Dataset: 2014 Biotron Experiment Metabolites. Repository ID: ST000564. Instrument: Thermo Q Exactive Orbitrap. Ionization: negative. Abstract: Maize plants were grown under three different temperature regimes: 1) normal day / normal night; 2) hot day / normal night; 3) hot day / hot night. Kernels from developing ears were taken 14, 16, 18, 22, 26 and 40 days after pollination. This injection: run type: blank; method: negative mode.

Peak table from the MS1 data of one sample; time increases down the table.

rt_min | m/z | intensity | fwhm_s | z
9.04 | 296.890 | 1.6e4 | 7 | -
9.05 | 446.906 | 1.1e5 | 295 | 1
9.05 | 388.969 | 1.9e4 | 11 | -
9.05 | 174.982 | 1.7e4 | 9 | -
9.06 | 96.960 | 1.9e5 | 7 | -
9.07 | 176.952 | 5.0e4 | 212 | -
9.07 | 118.993 | 4.7e4 | 80 | -
9.07 | 159.979 | 3.0e4 | 126 | -
9.07 | 179.035 | 2.2e4 | 6 | -
9.07 | 208.384 | 1.5e4 | 2 | -
9.08 | 113.018 | 3.3e4 | 8 | -
9.08 | 113.011 | 2.0e4 | 8 | -
9.08 | 154.946 | 1.8e4 | 1 | -
9.08 | 91.021 | 1.7e4 | 6 | -
9.09 | 178.949 | 1.2e5 | 343 | -
9.09 | 225.897 | 1.8e4 | 4 | -
9.11 | 75.008 | 6.6e4 | 5 | -
9.12 | 140.986 | 4.9e4 | 3 | -
9.12 | 231.123 | 2.0e4 | 5 | -
9.12 | 262.976 | 1.8e4 | 6 | -
9.12 | 174.950 | 3.1e4 | 6 | -
9.12 | 272.944 | 1.8e4 | 40 | -
9.13 | 78.958 | 2.9e4 | 8 | -
9.13 | 216.928 | 1.6e4 | 5 | -
9.14 | 149.024 | 4.5e4 | 17 | -
9.14 | 119.025 | 1.6e4 | 10 | -
9.15 | 429.211 | 2.4e4 | 6 | -
9.15 | 215.129 | 1.7e4 | 4 | -
9.16 | 361.222 | 8.9e4 | 7 | 1
9.16 | 179.075 | 5.0e4 | 7 | -
9.16 | 217.011 | 1.7e4 | 10 | -
9.16 | 365.887 | 1.6e4 | 4 | -
9.17 | 257.913 | 1.5e4 | 7 | -
9.18 | 113.012 | 1.7e4 | 1 | -
9.18 | 112.961 | 1.7e4 | 4 | -
9.19 | 185.082 | 2.2e4 | 16 | -
9.19 | 245.989 | 1.6e4 | 5 | -
9.19 | 140.986 | 5.1e4 | 4 | -
9.19 | 246.936 | 3.7e4 | 266 | -
9.19 | 78.958 | 2.8e4 | 10 | -
9.19 | 191.946 | 2.0e4 | 13 | -
9.21 | 482.876 | 1.9e4 | 2 | -
9.21 | 190.991 | 4.8e4 | 26 | -
9.21 | 126.031 | 1.6e4 | 7 | -
9.22 | 96.960 | 1.9e5 | 4 | -
9.22 | 140.986 | 5.4e4 | 2 | -
9.22 | 113.010 | 2.0e4 | 2 | -
9.22 | 91.021 | 1.7e4 | 1 | -
9.23 | 199.097 | 1.8e4 | 6 | -
9.23 | 120.020 | 1.6e4 | 5 | -
9.23 | 352.919 | 1.6e4 | 3 | -
9.24 | 129.056 | 1.6e4 | 6 | -
9.25 | 94.995 | 1.7e4 | 5 | -
9.26 | 113.017 | 4.1e4 | 29 | -
9.26 | 112.960 | 2.1e4 | 11 | -
9.26 | 189.931 | 2.0e4 | 26 | -
9.26 | 140.035 | 1.7e4 | 3 | -
9.26 | 91.027 | 2.4e4 | 3 | -
9.26 | 384.862 | 1.8e4 | 6 | -
9.26 | 111.031 | 1.5e4 | 3 | -
9.27 | 96.960 | 1.9e5 | 2 | -
9.27 | 181.071 | 1.7e4 | 3 | -
9.28 | 155.977 | 2.1e4 | 2 | -
9.28 | 362.874 | 3.0e4 | 154 | -
9.29 | 225.897 | 1.5e4 | 2 | -
9.29 | 231.123 | 1.7e4 | 3 | -
9.31 | 146.961 | 1.7e5 | 25 | -
9.31 | 89.024 | 1.3e5 | 25 | -
9.31 | 112.982 | 9.3e4 | 29 | -
9.31 | 155.991 | 1.7e4 | 3 | -
9.31 | 143.035 | 1.7e4 | 4 | -
9.31 | 96.960 | 1.9e5 | 3 | -
9.31 | 113.010 | 2.1e4 | 4 | -
9.32 | 243.123 | 3.1e4 | 5 | -
9.33 | 271.050 | 4.2e4 | 5 | -
9.33 | 413.041 | 1.9e4 | 3 | -
9.33 | 267.038 | 1.7e4 | 3 | -
9.33 | 140.986 | 5.7e4 | 7 | -
9.34 | 277.066 | 1.3e5 | 5 | 1
9.35 | 345.054 | 5.3e4 | 5 | -
9.35 | 339.037 | 2.7e4 | 5 | -
9.36 | 191.928 | 2.0e4 | 18 | -
9.36 | 173.937 | 1.5e4 | 8 | -
9.37 | 112.960 | 2.2e4 | 7 | -
9.37 | 90.984 | 1.8e4 | 4 | -
9.37 | 138.031 | 1.5e4 | 5 | -
9.38 | 174.930 | 1.5e4 | 5 | -
9.38 | 113.011 | 2.4e4 | 5 | -
9.38 | 91.022 | 1.9e4 | 2 | -
9.39 | 91.027 | 3.5e4 | 4 | -
9.39 | 126.020 | 1.7e4 | 9 | -
9.39 | 117.046 | 1.7e4 | 7 | -
9.39 | 117.929 | 9.9e4 | 214 | -
9.39 | 118.927 | 3.1e4 | 132 | -
9.40 | 90.994 | 5.5e4 | 33 | -
9.40 | 174.950 | 3.2e4 | 11 | -
9.40 | 143.071 | 2.7e4 | 23 | -
9.40 | 302.899 | 2.7e4 | 9 | -
9.40 | 147.939 | 1.5e4 | 2 | -
9.41 | 145.087 | 1.7e5 | 6 | -
9.42 | 140.986 | 6.3e4 | 7 | -
9.42 | 208.917 | 2.0e4 | 6 | -
9.42 | 198.980 | 1.9e4 | 5 | -
9.43 | 96.960 | 1.9e5 | 6 | -
9.43 | 90.985 | 1.7e4 | 5 | -
9.43 | 213.074 | 5.3e4 | 9 | -
9.43 | 222.920 | 1.6e4 | 11 | -
9.44 | 180.989 | 1.2e5 | 14 | -
9.45 | 145.087 | 1.6e5 | 5 | -
9.45 | 75.008 | 7.4e4 | 26 | -
9.45 | 229.144 | 2.0e4 | 4 | -
9.46 | 89.024 | 1.4e5 | 14 | -
9.46 | 160.976 | 3.7e4 | 273 | -
9.46 | 130.966 | 2.7e4 | 70 | -
9.46 | 139.015 | 2.1e4 | 31 | -
9.46 | 327.906 | 1.8e4 | 8 | -
9.47 | 114.990 | 1.4e5 | 202 | -
9.48 | 113.011 | 2.2e4 | 7 | -
9.48 | 91.027 | 2.2e4 | 4 | -
9.48 | 94.925 | 1.7e4 | 10 | -
9.48 | 117.046 | 1.5e4 | 2 | -
9.49 | 199.097 | 5.6e4 | 5 | 1
9.49 | 245.989 | 2.3e4 | 12 | -
9.50 | 91.022 | 1.9e4 | 4 | -
9.51 | 140.986 | 5.2e4 | 4 | -
9.52 | 141.019 | 1.5e4 | 2 | -
9.52 | 90.984 | 1.8e4 | 4 | -
9.53 | 96.960 | 1.9e5 | 2 | -
9.53 | 243.123 | 2.5e4 | 8 | -
9.53 | 219.893 | 2.1e4 | 2 | -
9.54 | 113.011 | 2.0e4 | 6 | -
9.56 | 112.961 | 1.9e4 | 4 | -
9.57 | 146.961 | 1.7e5 | 11 | -
9.57 | 113.110 | 2.1e4 | 12 | -
9.57 | 96.960 | 1.9e5 | 3 | -
9.57 | 90.994 | 4.6e4 | 8 | -
9.58 | 127.015 | 9.9e4 | 351 | 1
9.58 | 282.132 | 2.1e4 | 3 | -
9.59 | 214.144 | 1.2e5 | 4 | 1
9.59 | 78.958 | 3.0e4 | 15 | -
9.59 | 414.890 | 2.3e4 | 34 | -
9.60 | 174.950 | 3.1e4 | 13 | -
9.61 | 227.093 | 7.0e4 | 5 | 1
9.61 | 140.986 | 5.6e4 | 2 | -
9.61 | 488.894 | 2.9e4 | 159 | -
9.62 | 146.961 | 1.5e5 | 1 | -
9.62 | 343.212 | 3.5e4 | 8 | 1
9.63 | 96.960 | 1.7e5 | 3 | -
9.63 | 140.986 | 5.9e4 | 4 | -
9.63 | 504.865 | 1.5e4 | 2 | -
9.65 | 367.906 | 1.6e4 | 7 | -
9.65 | 240.911 | 1.5e4 | 6 | -
9.65 | 352.919 | 1.7e4 | 5 | -
9.66 | 113.011 | 1.9e4 | 3 | -
9.66 | 151.012 | 1.6e4 | 5 | -
9.67 | 96.960 | 1.9e5 | 3 | -
9.67 | 244.947 | 3.3e4 | 131 | -
9.67 | 168.989 | 1.6e4 | 12 | -
9.67 | 93.007 | 1.2e5 | 40 | -
9.67 | 314.924 | 1.7e4 | 15 | -
9.68 | 119.025 | 2.2e4 | 1 | -
9.68 | 123.009 | 2.0e4 | 4 | -
9.68 | 147.942 | 1.6e4 | 3 | -
9.69 | 146.961 | 1.7e5 | 11 | -
9.69 | 89.024 | 1.2e5 | 4 | -
9.69 | 136.932 | 1.5e4 | 2 | -
9.69 | 243.123 | 2.3e4 | 4 | -
9.70 | 90.981 | 3.3e4 | 15 | -
9.70 | 176.960 | 7.3e4 | 315 | -
9.70 | 189.889 | 2.2e4 | 19 | -
9.72 | 113.024 | 3.5e4 | 22 | -
9.72 | 227.129 | 5.6e4 | 5 | 1
9.72 | 174.930 | 1.5e4 | 5 | -
9.73 | 96.960 | 1.8e5 | 4 | -
9.73 | 78.958 | 2.9e4 | 12 | -
9.73 | 314.923 | 1.7e4 | 6 | -
9.73 | 94.995 | 1.6e4 | 8 | -
9.75 | 87.008 | 2.0e5 | 18 | 1
9.75 | 140.986 | 6.3e4 | 3 | -
9.75 | 370.886 | 1.8e4 | 12 | -
9.75 | 222.915 | 1.7e4 | 11 | -
9.76 | 153.092 | 2.2e4 | 2 | -
9.76 | 112.960 | 2.0e4 | 8 | -
9.76 | 272.944 | 1.9e4 | 14 | -
9.76 | 130.992 | 1.6e4 | 6 | -
9.77 | 384.861 | 1.8e4 | 2 | -
9.77 | 172.106 | 1.5e4 | 5 | -
9.78 | 140.986 | 6.3e4 | 2 | -
9.79 | 199.097 | 3.8e4 | 5 | -
9.79 | 75.008 | 6.7e4 | 2 | -
9.79 | 305.101 | 2.2e4 | 3 | -
9.80 | 117.046 | 1.8e4 | 7 | -
9.80 | 376.902 | 1.7e4 | 7 | -
9.80 | 90.985 | 1.6e4 | 5 | -
9.80 | 90.994 | 5.2e4 | 11 | -
9.80 | 159.103 | 3.9e4 | 6 | -
9.80 | 91.022 | 1.6e4 | 4 | -
9.80 | 388.969 | 1.6e4 | 7 | -
9.81 | 237.113 | 6.1e4 | 5 | 1
9.82 | 89.024 | 1.4e5 | 7 | -
